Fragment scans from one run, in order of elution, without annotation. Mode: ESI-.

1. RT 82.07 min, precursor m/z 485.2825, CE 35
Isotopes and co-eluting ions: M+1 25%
280.1747 / 48
281.1763 / 5
372.3368 / 2
386.2578 / 4
413.2722 / 6
414.3029 / 2
421.3723 / 47
422.3855 / 9
427.2781 / 7
428.2668 / 26
429.2835 / 35
430.3537 / 6
455.1972 / 6
456.3285 / 2
467.3636 / 3
469.3050 / 100
470.3731 / 60
471.4582 / 9

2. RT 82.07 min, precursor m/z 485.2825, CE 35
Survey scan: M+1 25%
280.1660 / 46
281.1615 / 18
386.2279 / 3
387.2980 / 2
413.1931 / 5
414.4272 / 4
421.4394 / 36
422.4237 / 33
423.4048 / 3
427.2386 / 5
428.3529 / 25
429.3177 / 39
430.2970 / 24
431.3535 / 2
455.3391 / 4
456.2993 / 3
467.3756 / 2
468.3681 / 3
469.3824 / 80
470.2943 / 100
471.3027 / 34
472.3899 / 3

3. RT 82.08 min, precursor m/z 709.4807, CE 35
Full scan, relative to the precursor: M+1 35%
279.2352 / 100
280.2776 / 34
447.3238 / 15
448.3853 / 5
647.4362 / 2
664.2849 / 4
691.3803 / 3

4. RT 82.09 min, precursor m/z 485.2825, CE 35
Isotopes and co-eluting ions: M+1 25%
280.1089 / 24
281.2159 / 37
282.2148 / 17
372.4141 / 3
387.2244 / 7
397.1573 / 5
414.3022 / 8
415.2641 / 6
418.9251 / 2
421.7443 / 10
423.4243 / 42
424.3972 / 3
429.1335 / 24
430.3775 / 45
431.2273 / 24
432.3276 / 5
441.2674 / 5
443.2468 / 7
451.4134 / 2
456.1189 / 3
457.3610 / 10
467.0964 / 6
468.2952 / 7
469.4630 / 17
470.7663 / 68
471.4372 / 100
472.4305 / 40
473.3941 / 5
474.0051 / 2

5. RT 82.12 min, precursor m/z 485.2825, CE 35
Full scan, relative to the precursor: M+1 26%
280.1246 / 49
281.2118 / 5
372.1752 / 2
386.2137 / 6
413.2479 / 8
421.4111 / 48
422.4683 / 11
427.2911 / 6
428.3273 / 27
429.3166 / 35
430.2247 / 8
455.3337 / 6
467.2982 / 3
469.3220 / 100
470.2872 / 63
471.4306 / 10

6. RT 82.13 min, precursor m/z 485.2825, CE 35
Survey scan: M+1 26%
280.1364 / 35
281.2308 / 21
372.3130 / 3
373.2441 / 3
386.1899 / 3
387.2924 / 2
413.2875 / 4
414.3070 / 5
421.4503 / 18
422.4046 / 42
423.4562 / 5
428.3509 / 16
429.2940 / 38
430.2912 / 29
431.3578 / 2
455.2599 / 2
456.3665 / 5
468.5039 / 5
469.4091 / 45
470.2845 / 100
471.3484 / 46
472.3965 / 4

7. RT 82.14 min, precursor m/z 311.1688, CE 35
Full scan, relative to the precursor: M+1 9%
169.9898 / 9
182.9926 / 100
184.1191 / 11
197.0147 / 4
198.1011 / 10
211.1534 / 3
249.3070 / 4
253.1531 / 5
267.0865 / 12
269.2737 / 2
283.0636 / 5
290.8375 / 2
293.2151 / 35

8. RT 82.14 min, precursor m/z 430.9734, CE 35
145.8510 / 12
168.9206 / 100
170.0201 / 14
172.1413 / 10
177.1510 / 13
185.8311 / 9
189.8896 / 13
231.0749 / 17
242.9358 / 19
260.9595 / 17
277.1380 / 9
281.1719 / 70
296.1131 / 19
299.3624 / 16
301.0202 / 11
312.2757 / 17
315.2990 / 15
342.2964 / 12
343.1779 / 10
357.0081 / 10
367.0636 / 20
382.9453 / 10
384.1750 / 43
385.2071 / 70
386.3680 / 49
387.0816 / 55
388.4171 / 43
389.0935 / 22
395.1528 / 23
401.8972 / 15
410.2239 / 11
411.0991 / 17
412.3307 / 93
413.2180 / 72
413.9570 / 25
415.2110 / 35

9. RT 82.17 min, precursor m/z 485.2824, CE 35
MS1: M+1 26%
280.1400 / 36
281.1527 / 18
372.3057 / 2
386.1349 / 3
387.3083 / 4
413.2370 / 4
414.2905 / 4
421.4046 / 22
422.4549 / 37
423.5073 / 4
427.5137 / 5
428.2896 / 19
429.2760 / 35
430.3048 / 25
431.3329 / 2
455.2149 / 3
456.3730 / 4
469.2271 / 44
470.3352 / 100
471.3440 / 47
472.2314 / 4

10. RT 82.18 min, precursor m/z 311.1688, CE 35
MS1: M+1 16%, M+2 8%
170.0925 / 2
183.0385 / 100
184.1019 / 14
184.8202 / 4
197.1266 / 9
198.1093 / 11
239.1100 / 9
243.2131 / 2
247.2684 / 6
249.2866 / 7
253.2179 / 3
267.1629 / 11
292.0567 / 3
293.2107 / 28

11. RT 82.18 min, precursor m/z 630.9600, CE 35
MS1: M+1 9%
201.2433 / 8
219.0947 / 7
268.9362 / 9
281.1684 / 13
286.0982 / 7
331.1301 / 48
358.3585 / 6
363.2756 / 7
369.0813 / 22
369.9951 / 27
381.1524 / 15
382.1838 / 9
431.1052 / 15
456.2394 / 8
471.4065 / 8
485.4572 / 100
507.0262 / 10
513.2958 / 24
541.1670 / 7
555.1332 / 12
560.2560 / 17
571.1032 / 28
572.8445 / 7
583.3620 / 12
585.2953 / 8
586.3819 / 40
587.0717 / 95
587.7125 / 16
593.5051 / 8
594.3635 / 32
597.4351 / 6
603.6777 / 11
610.7667 / 6
612.5139 / 14
613.2726 / 10
614.3656 / 25

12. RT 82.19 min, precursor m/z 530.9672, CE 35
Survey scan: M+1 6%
219.2260 / 16
231.1946 / 12
243.2837 / 7
244.0677 / 30
269.1363 / 32
280.9943 / 64
283.2638 / 6
291.9496 / 9
319.1941 / 7
331.0135 / 100
359.1677 / 6
381.0099 / 18
385.1826 / 6
386.0727 / 9
399.0944 / 8
403.4835 / 14
420.1856 / 7
425.3259 / 18
434.3570 / 25
436.2585 / 8
440.6904 / 7
443.3687 / 6
457.2112 / 9
473.0648 / 10
474.2229 / 7
481.1659 / 7
483.5341 / 6
484.4467 / 34
485.3097 / 66
486.3311 / 26
487.1060 / 14
494.2931 / 49
501.2487 / 40
512.5639 / 45
513.2165 / 25
515.1561 / 10

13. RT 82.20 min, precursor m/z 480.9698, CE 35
152.9561 / 8
155.0296 / 17
168.9653 / 49
218.9861 / 35
225.0958 / 9
245.1172 / 27
254.8592 / 9
264.2288 / 10
269.9134 / 8
279.8684 / 12
281.0899 / 62
310.9160 / 19
312.0838 / 17
315.2166 / 13
331.0345 / 45
349.2270 / 7
355.0557 / 7
363.3810 / 9
367.2476 / 15
380.3623 / 9
395.1336 / 14
413.2508 / 13
415.0370 / 11
417.4117 / 31
420.2841 / 9
423.3899 / 8
436.9446 / 27
441.1944 / 19
445.3148 / 56
451.3570 / 12
461.0586 / 17
462.4240 / 33
463.3822 / 100
464.5102 / 31
465.2327 / 12
478.8387 / 15

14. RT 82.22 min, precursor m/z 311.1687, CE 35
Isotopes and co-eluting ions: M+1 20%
170.0352 / 4
182.9980 / 100
183.9547 / 14
197.1257 / 2
198.0442 / 7
210.9498 / 2
212.0144 / 3
225.1248 / 3
239.2142 / 6
247.2184 / 10
249.2619 / 9
251.1984 / 2
267.2852 / 12
275.1439 / 2
283.2315 / 4
293.2349 / 38

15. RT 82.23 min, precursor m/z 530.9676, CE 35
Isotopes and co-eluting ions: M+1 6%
168.9717 / 19
177.0368 / 13
218.8733 / 24
242.0091 / 15
255.9229 / 17
269.0112 / 34
281.0742 / 60
294.0676 / 14
317.3250 / 17
331.1542 / 72
355.3950 / 11
365.2998 / 15
366.0684 / 13
381.2133 / 90
392.4490 / 21
429.1895 / 32
434.1960 / 23
438.2869 / 16
441.3867 / 15
456.9782 / 14
464.9832 / 20
471.3439 / 29
473.3098 / 11
479.1797 / 17
484.6756 / 85
486.2991 / 20
487.4967 / 63
489.9727 / 15
494.1919 / 100
495.0671 / 13
501.0048 / 28
510.9274 / 33
512.3403 / 61
513.2681 / 59
515.1038 / 22
519.0077 / 14

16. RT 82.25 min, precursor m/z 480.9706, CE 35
153.0509 / 7
169.0208 / 22
218.9503 / 27
231.0080 / 6
239.8845 / 6
244.9796 / 10
250.9060 / 8
257.0998 / 24
259.2191 / 5
271.1760 / 6
281.0167 / 42
298.1625 / 6
331.1162 / 36
333.2858 / 9
338.2552 / 14
361.6664 / 5
373.2103 / 10
377.2905 / 16
381.0872 / 5
385.2098 / 7
394.2397 / 13
395.3655 / 16
400.2165 / 10
401.4199 / 7
408.0066 / 11
408.8197 / 6
435.1104 / 31
436.3374 / 22
437.2539 / 39
444.2912 / 19
448.4296 / 12
451.0214 / 9
457.2510 / 9
462.2417 / 24
463.4940 / 100
477.5019 / 5

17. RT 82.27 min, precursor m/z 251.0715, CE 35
96.9130 / 4
122.9121 / 7
125.0469 / 11
181.0837 / 6
186.9894 / 6
191.1247 / 10
203.0058 / 23
204.8949 / 7
207.2263 / 81
208.0239 / 73
209.2683 / 36
217.0885 / 5
222.0499 / 25
223.1259 / 100
233.0812 / 44
235.1913 / 13

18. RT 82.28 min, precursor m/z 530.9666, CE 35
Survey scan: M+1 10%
168.8677 / 23
174.9593 / 14
187.2261 / 14
231.1714 / 17
269.1548 / 33
275.1421 / 12
281.0269 / 100
285.3107 / 22
331.1444 / 96
332.2167 / 15
352.3931 / 12
355.2751 / 18
361.3780 / 20
375.3054 / 18
381.1425 / 15
403.7411 / 9
410.3362 / 14
428.2810 / 19
434.0394 / 49
442.3713 / 15
446.7249 / 12
456.0698 / 11
463.0673 / 15
467.2855 / 11
473.2904 / 28
479.5050 / 15
483.9615 / 21
484.9898 / 57
487.3167 / 12
494.2215 / 26
495.2977 / 26
496.3676 / 30
497.4477 / 10
512.0651 / 19
513.1382 / 38
514.2219 / 13

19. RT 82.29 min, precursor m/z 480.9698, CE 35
169.0642 / 38
208.2641 / 5
219.0602 / 12
231.0684 / 6
244.8911 / 12
281.0735 / 59
296.9530 / 13
327.1058 / 3
331.0638 / 47
338.1168 / 14
345.2286 / 4
350.1766 / 4
365.3061 / 12
368.3325 / 11
368.9384 / 6
373.2334 / 7
393.4074 / 23
395.1706 / 11
401.8535 / 7
408.4568 / 6
419.3837 / 6
424.6591 / 4
426.9572 / 5
433.4797 / 10
437.2609 / 39
439.4501 / 8
445.1110 / 16
447.3036 / 4
452.2142 / 9
453.7119 / 13
461.1351 / 10
462.3682 / 50
463.3660 / 100
464.3272 / 13
465.4010 / 6
476.9740 / 7

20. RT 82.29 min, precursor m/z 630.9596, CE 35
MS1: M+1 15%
255.2419 / 16
262.9955 / 25
281.1624 / 33
297.0456 / 26
300.1700 / 22
319.3225 / 50
327.7927 / 44
331.1177 / 48
381.1124 / 32
400.7971 / 16
413.3055 / 15
414.9593 / 16
419.3578 / 23
430.8207 / 23
444.2814 / 28
464.2460 / 14
485.4772 / 100
489.5698 / 16
503.2053 / 35
525.7164 / 25
530.1183 / 17
554.5500 / 17
557.5192 / 14
558.2896 / 20
571.2127 / 29
573.1017 / 22
585.0554 / 72
586.5278 / 67
587.5007 / 89
591.8726 / 16
595.4512 / 18
596.4362 / 30
601.9441 / 14
610.9168 / 33
612.1262 / 83
613.0468 / 60

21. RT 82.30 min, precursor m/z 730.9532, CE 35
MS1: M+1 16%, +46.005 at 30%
268.8301 / 43
305.2729 / 34
331.0595 / 34
334.3206 / 15
369.2694 / 89
380.9273 / 62
397.2501 / 15
400.1163 / 70
419.0683 / 19
429.3522 / 17
431.2374 / 41
439.1750 / 10
451.4545 / 15
531.1913 / 51
569.1724 / 8
599.1830 / 18
600.1998 / 23
617.1818 / 18
634.9932 / 28
657.4350 / 18
662.4062 / 19
668.0974 / 33
670.2045 / 33
671.3172 / 18
673.8132 / 47
683.6426 / 22
684.4590 / 93
687.7495 / 17
710.7435 / 32
711.3732 / 14
712.7555 / 100
715.5084 / 63

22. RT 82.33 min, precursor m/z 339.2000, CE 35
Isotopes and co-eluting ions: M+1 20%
170.1090 / 6
183.0545 / 100
184.0420 / 8
197.0189 / 7
198.0807 / 2
225.1643 / 3
239.1508 / 6
275.3325 / 11
279.2589 / 3
293.0203 / 2
295.1458 / 11
321.3614 / 33
323.3799 / 4

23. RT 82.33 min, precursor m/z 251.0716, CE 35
120.1565 / 14
129.1709 / 15
149.0653 / 31
179.0526 / 19
205.0810 / 24
206.2523 / 12
207.1885 / 100
208.1253 / 21
209.1369 / 36
223.1517 / 66
233.2267 / 85
235.0183 / 87

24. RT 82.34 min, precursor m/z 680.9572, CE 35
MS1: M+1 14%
217.2203 / 12
275.2723 / 46
331.0614 / 15
356.3471 / 14
367.2639 / 11
368.9677 / 21
372.1416 / 18
381.3307 / 9
394.0618 / 28
405.2018 / 18
425.2773 / 21
427.0942 / 10
429.1811 / 11
437.3257 / 13
480.9854 / 34
483.2840 / 34
487.5105 / 10
535.1556 / 19
542.1234 / 15
547.1190 / 13
555.4759 / 18
582.7101 / 14
584.1989 / 20
603.7550 / 28
609.2071 / 16
610.6534 / 9
617.3165 / 11
631.5552 / 21
636.4340 / 51
637.6220 / 12
644.3238 / 36
645.4997 / 14
652.1148 / 12
662.1744 / 100
663.3438 / 41
664.0386 / 14

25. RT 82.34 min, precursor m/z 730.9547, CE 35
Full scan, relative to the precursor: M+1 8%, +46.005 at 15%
219.1299 / 13
250.8589 / 29
281.0468 / 16
318.9515 / 46
323.2191 / 17
329.2947 / 41
331.1482 / 13
381.0290 / 15
401.4024 / 19
415.1034 / 11
458.9589 / 35
479.3083 / 11
489.0249 / 33
494.4649 / 14
495.3676 / 28
505.6723 / 15
531.1343 / 48
543.3939 / 20
545.5013 / 20
550.6026 / 25
557.3340 / 21
571.2176 / 12
600.9664 / 35
611.6303 / 29
663.3375 / 19
665.1260 / 44
668.1395 / 35
669.6633 / 20
672.0502 / 40
673.2798 / 15
676.5142 / 15
684.9467 / 100
687.4451 / 23
695.3777 / 15
707.7902 / 34
712.6829 / 79

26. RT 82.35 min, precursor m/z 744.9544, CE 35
255.2861 / 11
256.2934 / 6
279.2620 / 14
412.9744 / 3
413.9778 / 5
416.3663 / 2
490.4462 / 2
506.2739 / 3
507.3508 / 70
508.3736 / 100
509.4261 / 7
681.0045 / 65
698.4111 / 2
700.7376 / 3
724.9612 / 2
727.2779 / 2

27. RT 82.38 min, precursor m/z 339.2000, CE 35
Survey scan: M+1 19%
170.0074 / 7
183.0043 / 100
184.0949 / 14
196.9613 / 7
198.1604 / 3
212.1588 / 2
225.1106 / 5
226.2616 / 4
239.1534 / 4
268.1572 / 6
271.1807 / 3
275.2880 / 7
295.2913 / 12
321.3040 / 32
323.2982 / 5

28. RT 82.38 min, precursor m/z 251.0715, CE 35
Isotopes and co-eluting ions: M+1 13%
99.1045 / 17
109.0341 / 6
110.9727 / 22
182.9470 / 18
190.8324 / 10
205.0199 / 16
207.1732 / 47
207.9510 / 35
223.0081 / 38
230.9435 / 24
233.0735 / 100

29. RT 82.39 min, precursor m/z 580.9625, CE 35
271.1435 / 12
281.1393 / 20
319.2164 / 9
326.8929 / 10
331.1492 / 25
352.3820 / 8
381.2088 / 38
419.4362 / 8
422.2377 / 8
431.0146 / 29
435.0092 / 15
440.7959 / 7
467.0561 / 15
469.1505 / 22
484.1016 / 18
486.3488 / 8
490.3594 / 7
512.0895 / 8
519.4168 / 9
520.7328 / 30
523.5605 / 46
531.4047 / 7
534.3378 / 41
534.9833 / 39
536.9604 / 36
538.3864 / 11
541.0862 / 16
542.9073 / 9
543.8068 / 16
544.9305 / 12
552.0585 / 13
561.3524 / 7
562.0986 / 20
563.2961 / 100
574.8270 / 7
579.1425 / 8

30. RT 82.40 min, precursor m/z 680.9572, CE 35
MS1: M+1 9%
218.9987 / 9
225.1811 / 13
259.1131 / 15
281.0746 / 11
303.1291 / 9
330.9446 / 14
368.2103 / 8
381.0776 / 7
423.7068 / 5
431.0694 / 100
438.2064 / 7
445.2872 / 18
446.2409 / 10
466.3266 / 19
473.4232 / 19
486.0927 / 11
519.4569 / 6
530.9977 / 9
565.5733 / 11
584.3889 / 6
587.2215 / 6
589.7582 / 24
606.5123 / 6
620.9936 / 8
634.7573 / 47
635.4156 / 33
637.2676 / 36
644.2623 / 20
644.9141 / 8
645.5239 / 9
651.5836 / 5
660.9613 / 47
662.6101 / 52
663.6199 / 11
666.3475 / 8
668.4338 / 9

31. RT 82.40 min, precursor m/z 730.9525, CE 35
231.1336 / 12
275.2957 / 79
279.2216 / 34
280.8966 / 76
293.2305 / 19
295.2151 / 12
331.3000 / 44
369.1590 / 45
381.1127 / 11
408.4585 / 14
431.1053 / 40
441.1699 / 38
456.2175 / 14
457.1089 / 14
465.5553 / 19
481.1815 / 24
508.1975 / 33
531.3171 / 20
537.9963 / 20
643.9364 / 16
646.0325 / 12
649.3735 / 27
651.3068 / 44
662.8963 / 18
670.3411 / 30
676.7999 / 18
684.6650 / 36
685.9388 / 36
687.0335 / 52
691.1766 / 19
700.5832 / 18
703.3933 / 37
710.8768 / 36
712.2123 / 11
713.2651 / 100
715.2328 / 43

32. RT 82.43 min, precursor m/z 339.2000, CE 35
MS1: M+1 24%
170.0310 / 5
182.9825 / 100
183.9879 / 8
197.0574 / 8
198.1143 / 2
225.1994 / 4
226.1134 / 4
239.2231 / 5
277.2230 / 3
295.2838 / 7
321.3353 / 19
323.3606 / 5

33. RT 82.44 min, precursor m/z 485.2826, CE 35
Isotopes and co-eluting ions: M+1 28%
280.1925 / 10
281.0783 / 27
282.1090 / 14
283.0689 / 2
298.8019 / 2
374.0663 / 3
397.2809 / 2
414.4553 / 2
418.9237 / 2
422.4397 / 4
423.3898 / 42
424.3788 / 4
429.4313 / 16
430.3514 / 29
431.2879 / 26
432.6794 / 4
441.2450 / 5
443.3739 / 3
444.4619 / 2
449.0773 / 3
456.1262 / 5
457.3388 / 12
467.0290 / 7
469.3251 / 8
470.3006 / 22
471.2973 / 100
472.3592 / 59

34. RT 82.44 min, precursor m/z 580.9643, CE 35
203.8891 / 18
239.3043 / 13
263.1172 / 12
280.9865 / 100
318.1665 / 14
319.0909 / 36
330.9471 / 83
364.9656 / 19
381.1040 / 27
431.1395 / 22
447.2405 / 14
452.1580 / 14
454.5355 / 25
467.1243 / 36
484.2011 / 29
485.2484 / 43
493.6028 / 12
495.2182 / 25
497.1653 / 35
501.7167 / 12
506.7458 / 28
516.7927 / 29
519.8138 / 39
520.7624 / 16
521.3790 / 16
522.1733 / 24
525.6776 / 12
534.1050 / 26
535.4022 / 12
536.2073 / 15
537.1086 / 53
544.1137 / 19
553.3052 / 36
560.9598 / 19
562.1071 / 52
563.2729 / 80

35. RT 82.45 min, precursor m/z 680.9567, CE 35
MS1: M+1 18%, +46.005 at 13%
219.0474 / 21
230.9956 / 16
269.0465 / 19
280.8811 / 100
331.1908 / 87
365.2108 / 13
380.9988 / 16
383.0922 / 34
397.2215 / 12
419.1625 / 20
431.1227 / 42
433.9546 / 22
451.4625 / 65
453.4612 / 18
467.2071 / 53
476.4499 / 23
481.0092 / 30
495.4853 / 23
545.2023 / 15
553.3043 / 16
563.2313 / 34
572.1609 / 22
576.1932 / 41
591.4332 / 48
601.2285 / 11
607.1862 / 15
611.5591 / 16
612.2835 / 12
616.5583 / 15
619.6093 / 16
635.1442 / 70
636.2878 / 63
644.4871 / 51
661.3484 / 37
662.6852 / 99
666.4798 / 27

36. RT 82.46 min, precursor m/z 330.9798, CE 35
123.1383 / 25
160.9845 / 4
170.1409 / 5
171.0650 / 6
180.9928 / 36
186.0471 / 7
188.1735 / 13
201.1901 / 12
207.2349 / 7
225.0933 / 8
230.9743 / 16
234.7797 / 20
244.8694 / 9
246.2889 / 13
251.2900 / 12
263.0369 / 47
269.2592 / 10
273.0924 / 20
284.9926 / 100
286.9624 / 100
291.0910 / 23
301.2042 / 29
303.2959 / 17
310.8975 / 8
312.2735 / 52
317.1432 / 10

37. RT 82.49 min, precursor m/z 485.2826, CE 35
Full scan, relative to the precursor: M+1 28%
280.2058 / 46
281.2733 / 3
386.3458 / 4
413.3562 / 7
421.3500 / 44
422.4308 / 10
427.3239 / 6
428.3032 / 22
429.3262 / 35
430.3320 / 6
455.2999 / 6
467.4084 / 2
469.3015 / 100
470.3427 / 61
471.4140 / 8

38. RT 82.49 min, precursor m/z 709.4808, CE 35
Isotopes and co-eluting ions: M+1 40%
279.2207 / 100
280.2988 / 40
447.2788 / 12
448.3176 / 4
624.2055 / 2
691.4572 / 4

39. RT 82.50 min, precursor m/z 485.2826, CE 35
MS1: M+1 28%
265.2123 / 2
280.2026 / 19
281.2681 / 17
282.2862 / 15
373.1724 / 3
387.3499 / 8
388.1626 / 5
397.3021 / 4
413.4127 / 3
422.3289 / 21
423.4242 / 44
424.4964 / 5
428.3105 / 4
429.2853 / 20
430.2623 / 32
431.3688 / 30
441.7774 / 2
443.2119 / 2
456.1290 / 5
457.3683 / 5
469.2545 / 10
470.3277 / 38
471.2595 / 100
472.3210 / 62
473.4156 / 5
478.7921 / 4

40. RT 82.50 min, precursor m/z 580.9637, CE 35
168.9913 / 44
256.2745 / 12
263.0591 / 16
281.0642 / 66
307.2322 / 9
319.1110 / 19
331.0808 / 10
333.3718 / 13
347.3011 / 18
366.9352 / 44
379.9852 / 17
380.9081 / 48
387.4700 / 13
393.1705 / 19
399.3333 / 12
406.1406 / 15
469.3176 / 9
475.7347 / 18
479.7422 / 22
481.2364 / 10
491.5397 / 11
500.2423 / 11
507.2277 / 18
519.8199 / 10
527.5513 / 15
530.5864 / 30
535.1424 / 54
536.5171 / 11
537.2924 / 100
544.1719 / 14
545.1399 / 15
553.6024 / 9
561.1764 / 12
562.3845 / 86
563.3801 / 33
565.5463 / 18

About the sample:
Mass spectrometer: LTQ-FT (Thermo Fisher Scientific)
Sample: blank injection
Title: LC-MS analysis of parsley
Accession: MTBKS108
